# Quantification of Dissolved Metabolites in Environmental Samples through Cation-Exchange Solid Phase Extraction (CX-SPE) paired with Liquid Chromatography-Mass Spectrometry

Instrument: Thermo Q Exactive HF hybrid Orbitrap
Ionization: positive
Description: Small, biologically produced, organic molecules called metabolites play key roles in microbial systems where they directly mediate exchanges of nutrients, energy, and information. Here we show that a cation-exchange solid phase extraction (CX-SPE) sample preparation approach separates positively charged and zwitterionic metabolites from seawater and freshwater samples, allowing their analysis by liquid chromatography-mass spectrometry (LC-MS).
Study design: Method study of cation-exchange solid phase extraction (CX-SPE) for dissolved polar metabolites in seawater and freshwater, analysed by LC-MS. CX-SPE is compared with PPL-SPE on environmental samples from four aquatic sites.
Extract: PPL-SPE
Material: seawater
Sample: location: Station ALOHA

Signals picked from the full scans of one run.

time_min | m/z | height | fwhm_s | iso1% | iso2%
10.13 | 503.124 | 7.2e4 | 20 | - | -
10.13 | 251.055 | 5.1e4 | 62 | - | -
10.13 | 354.099 | 3.5e4 | 135 | - | -
10.13 | 178.058 | 2.5e4 | 380 | - | -
10.13 | 261.121 | 2.3e4 | 66 | - | -
10.13 | 245.150 | 2.2e4 | 15 | - | -
10.14 | 339.621 | 4.0e4 | 44 | 41 | -
10.14 | 314.018 | 3.1e4 | 84 | - | -
10.14 | 198.124 | 3.0e4 | 86 | - | -
10.14 | 124.076 | 2.5e4 | 180 | - | -
10.14 | 318.301 | 1.7e4 | 13 | - | -
10.16 | 236.073 | 1.8e5 | 69 | - | -
10.16 | 105.045 | 1.0e5 | 6 | - | -
10.16 | 148.097 | 2.0e4 | 92 | - | -
10.17 | 124.041 | 3.3e4 | 13 | - | -
10.17 | 176.092 | 2.4e4 | 67 | - | -
10.17 | 420.121 | 2.2e4 | 8 | - | -
10.17 | 470.206 | 1.8e4 | 9 | - | -
10.19 | 236.081 | 3.2e4 | 56 | - | -
10.19 | 305.084 | 2.1e4 | 26 | - | -
10.19 | 141.984 | 1.7e4 | 15 | - | -
10.21 | 245.063 | 2.4e4 | 14 | - | -
10.22 | 240.108 | 4.5e4 | 18 | - | -
10.22 | 187.144 | 2.8e4 | 29 | - | -
10.22 | 224.092 | 2.5e4 | 27 | - | -
10.22 | 185.165 | 1.8e4 | 13 | - | -
10.24 | 266.102 | 4.4e4 | 27 | - | -
10.24 | 124.042 | 3.1e4 | 13 | - | -
10.24 | 302.305 | 1.9e4 | 84 | - | -
10.24 | 284.113 | 1.7e4 | 16 | - | -
10.25 | 254.102 | 2.1e4 | 38 | - | -
10.25 | 67.030 | 1.8e4 | 60 | - | -
10.27 | 385.099 | 3.9e4 | 10 | - | -
10.27 | 474.269 | 3.3e4 | 180 | - | -
10.27 | 129.041 | 3.1e4 | 13 | - | -
10.27 | 229.072 | 1.8e4 | 30 | - | -
10.29 | 412.390 | 5.2e4 | 69 | - | -
10.30 | 174.011 | 9.8e4 | 12 | - | -
10.30 | 152.029 | 6.6e4 | 11 | - | -
10.30 | 466.991 | 3.5e4 | 72 | - | -
10.30 | 678.996 | 2.8e4 | 111 | - | -
10.30 | 157.170 | 2.5e4 | 89 | - | -
10.30 | 171.074 | 1.9e4 | 8 | - | -
10.32 | 105.045 | 9.6e4 | 18 | - | -
10.32 | 721.507 | 3.6e4 | 170 | - | -
10.34 | 170.118 | 1.9e4 | 37 | - | -
10.35 | 134.118 | 1.8e4 | 120 | - | -
10.37 | 353.936 | 5.2e4 | 158 | - | -
10.38 | 106.053 | 4.9e4 | 11 | - | -
10.38 | 277.089 | 2.4e4 | 12 | - | -
10.38 | 237.076 | 1.8e4 | 34 | - | -
10.40 | 336.326 | 2.4e4 | 97 | - | -
10.42 | 209.043 | 1.1e5 | 18 | - | -
10.42 | 441.271 | 8.2e4 | 272 | - | -
10.42 | 329.280 | 2.2e4 | 161 | - | -
10.42 | 141.066 | 1.7e4 | 71 | - | -
10.43 | 252.049 | 4.9e4 | 57 | - | -
10.43 | 133.063 | 2.7e4 | 9 | - | -
10.43 | 225.074 | 2.7e4 | 17 | - | -
10.45 | 195.076 | 2.4e4 | 11 | - | -
10.45 | 291.069 | 2.1e4 | 23 | - | -
10.45 | 76.076 | 1.8e4 | 30 | - | -
10.46 | 121.076 | 2.0e4 | 224 | - | -
10.50 | 162.103 | 2.1e4 | 37 | - | -
10.53 | 352.047 | 2.8e4 | 75 | - | -
10.54 | 105.045 | 8.6e4 | 9 | - | -
10.54 | 106.053 | 5.3e4 | 18 | - | -
10.54 | 124.042 | 3.3e4 | 23 | - | -
10.54 | 275.091 | 2.1e4 | 86 | - | -
10.54 | 307.100 | 2.0e4 | 11 | - | -
10.56 | 156.077 | 1.2e5 | 55 | - | -
10.56 | 272.970 | 9.6e4 | 281 | - | -
10.56 | 137.071 | 1.8e4 | 203 | - | -
10.56 | 115.051 | 1.7e4 | 55 | - | -
10.57 | 302.244 | 3.3e4 | 679 | - | -
10.57 | 139.098 | 2.7e4 | 24 | - | -
10.57 | 250.129 | 2.5e4 | 19 | - | -
10.59 | 411.989 | 1.6e5 | 316 | - | -
10.59 | 166.975 | 5.7e4 | 153 | - | -
10.59 | 246.243 | 3.0e4 | 147 | - | -
10.59 | 233.063 | 2.7e4 | 19 | - | -
10.59 | 242.223 | 2.6e4 | 38 | - | -
10.59 | 475.705 | 2.3e4 | 17 | - | -
10.61 | 229.118 | 2.7e4 | 56 | - | -
10.61 | 467.147 | 2.4e4 | 59 | - | -
10.61 | 149.060 | 1.9e4 | 53 | - | -
10.61 | 212.900 | 1.8e4 | 35 | - | -
10.62 | 212.033 | 9.6e4 | 155 | - | -
10.62 | 396.395 | 5.5e4 | 456 | - | -
10.62 | 126.078 | 2.5e4 | 36 | - | -
10.62 | 313.996 | 2.0e4 | 179 | - | -
10.62 | 100.040 | 1.9e4 | 28 | - | -
10.62 | 219.047 | 1.7e4 | 37 | - | -
10.65 | 213.094 | 6.8e4 | 10 | - | -
10.65 | 143.118 | 2.9e4 | 210 | - | -
10.65 | 179.093 | 2.3e4 | 5 | - | -
10.65 | 76.076 | 2.1e4 | 114 | - | -
10.65 | 160.108 | 2.1e4 | 39 | - | -
10.65 | 170.129 | 1.9e4 | 37 | - | -
10.67 | 126.103 | 1.7e5 | 11 | - | -
10.67 | 114.103 | 1.2e5 | 11 | - | -
10.67 | 103.087 | 1.1e5 | 11 | - | -
10.67 | 140.082 | 9.7e4 | 14 | - | -
10.67 | 105.045 | 9.0e4 | 4 | - | -
10.67 | 130.098 | 8.9e4 | 5 | - | -
10.67 | 102.067 | 6.8e4 | 27 | - | -
10.67 | 142.098 | 5.8e4 | 8 | - | -
10.67 | 154.098 | 4.9e4 | 11 | - | -
10.67 | 153.114 | 4.9e4 | 5 | - | -
10.67 | 137.082 | 4.6e4 | 6 | - | -
10.67 | 128.118 | 4.3e4 | 6 | - | -
10.67 | 114.067 | 4.3e4 | 6 | - | -
10.67 | 151.098 | 4.1e4 | 12 | - | -
10.67 | 117.103 | 3.9e4 | 12 | - | -
10.67 | 169.108 | 3.8e4 | 9 | - | -
10.67 | 139.098 | 3.7e4 | 13 | - | -
10.67 | 140.118 | 3.4e4 | 29 | - | -
10.67 | 144.113 | 3.3e4 | 24 | - | -
10.67 | 156.113 | 3.3e4 | 7 | - | -
10.67 | 116.082 | 3.1e4 | 14 | - | -
10.67 | 155.093 | 3.1e4 | 16 | - | -
10.67 | 175.098 | 2.8e4 | 77 | - | -
10.67 | 167.093 | 2.8e4 | 67 | - | -
10.67 | 133.063 | 2.7e4 | 11 | - | -
10.67 | 181.109 | 2.7e4 | 13 | - | -
10.67 | 183.124 | 2.7e4 | 4 | - | -
10.67 | 99.067 | 2.6e4 | 23 | - | -
10.67 | 170.093 | 2.5e4 | 11 | - | -
10.67 | 141.077 | 2.5e4 | 8 | - | -
10.67 | 158.093 | 2.2e4 | 9 | - | -
10.67 | 207.124 | 2.0e4 | 49 | - | -
10.67 | 178.108 | 2.0e4 | 30 | - | -
10.67 | 141.102 | 2.0e4 | 124 | - | -
10.67 | 164.118 | 1.9e4 | 24 | - | -
10.67 | 169.097 | 1.7e4 | 14 | - | -
10.67 | 381.110 | 1.7e4 | 32 | - | -
10.69 | 141.114 | 2.3e4 | 82 | - | -
10.69 | 335.158 | 2.0e4 | 60 | - | -
10.69 | 135.044 | 1.9e4 | 91 | - | -
10.69 | 369.101 | 1.9e4 | 17 | - | -
10.72 | 112.062 | 8.1e4 | 7 | - | -
10.72 | 120.056 | 3.9e4 | 11 | - | -
10.72 | 124.041 | 3.9e4 | 17 | - | -
10.72 | 250.107 | 3.6e4 | 13 | - | -
10.72 | 458.025 | 3.3e4 | 119 | - | -
10.72 | 113.091 | 3.0e4 | 132 | - | -
10.72 | 216.096 | 2.1e4 | 35 | - | -
10.72 | 161.096 | 2.1e4 | 23 | - | -
10.72 | 335.095 | 1.9e4 | 20 | - | -
10.73 | 193.095 | 8.1e4 | 182 | - | -
10.75 | 105.045 | 8.8e4 | 8 | - | -
10.75 | 475.705 | 2.3e4 | 18 | - | -
10.77 | 282.030 | 4.7e4 | 335 | - | -
10.77 | 442.274 | 2.7e4 | 145 | - | -
10.77 | 161.092 | 1.7e4 | 35 | - | -
10.78 | 405.200 | 1.3e5 | 185 | - | -
10.78 | 178.986 | 3.8e4 | 177 | - | -
10.78 | 131.082 | 3.7e4 | 58 | - | -
10.78 | 384.221 | 2.1e4 | 49 | - | -
10.80 | 123.067 | 1.8e4 | 5 | - | -
10.81 | 136.076 | 1.8e4 | 32 | - | -
10.81 | 153.102 | 1.7e4 | 20 | - | -
10.85 | 105.045 | 8.4e4 | 13 | - | -
10.85 | 133.064 | 2.3e4 | 12 | - | -
10.85 | 84.081 | 1.8e4 | 25 | - | -
10.86 | 429.016 | 1.9e5 | 300 | - | -
10.86 | 119.090 | 2.4e4 | 232 | - | -
10.86 | 194.997 | 2.3e4 | 151 | - | -
10.88 | 370.963 | 3.1e4 | 149 | - | -
10.88 | 266.173 | 3.1e4 | 91 | - | -
10.88 | 127.050 | 1.7e4 | 9 | - | -
10.89 | 174.087 | 3.5e4 | 84 | - | -
10.89 | 283.079 | 2.0e4 | 13 | - | -
10.91 | 207.018 | 7.4e4 | 184 | - | -
10.91 | 90.056 | 4.5e4 | 54 | - | -
10.91 | 252.025 | 3.2e4 | 61 | - | -
10.91 | 445.383 | 2.8e4 | 176 | - | -
10.93 | 413.988 | 7.8e4 | 300 | - | -
10.93 | 106.053 | 5.4e4 | 57 | - | -
10.93 | 180.982 | 1.8e4 | 91 | - | -
10.96 | 311.124 | 3.0e4 | 38 | - | -
10.96 | 448.194 | 2.4e4 | 52 | - | -
10.96 | 722.510 | 2.1e4 | 178 | - | -
10.96 | 137.107 | 1.7e4 | 118 | - | -
10.97 | 406.204 | 3.0e4 | 111 | - | -
10.97 | 209.154 | 1.7e4 | 111 | - | -
11.01 | 112.040 | 2.0e4 | 114 | - | -
11.02 | 139.988 | 6.1e4 | 200 | - | -
11.04 | 422.184 | 1.8e4 | 13 | - | -
11.06 | 140.034 | 3.3e4 | 113 | - | -
11.06 | 355.935 | 2.4e4 | 146 | - | -
11.07 | 105.045 | 8.0e4 | 6 | - | -
11.07 | 240.087 | 2.7e4 | 31 | - | -
11.07 | 316.189 | 2.7e4 | 36 | - | -
11.07 | 430.023 | 2.1e4 | 54 | - | -
11.07 | 232.062 | 1.9e4 | 128 | - | -
11.07 | 180.102 | 1.7e4 | 123 | - | -
11.10 | 141.983 | 2.4e4 | 177 | - | -
11.10 | 337.140 | 2.0e4 | 21 | - | -
11.12 | 233.063 | 5.5e4 | 14 | - | -
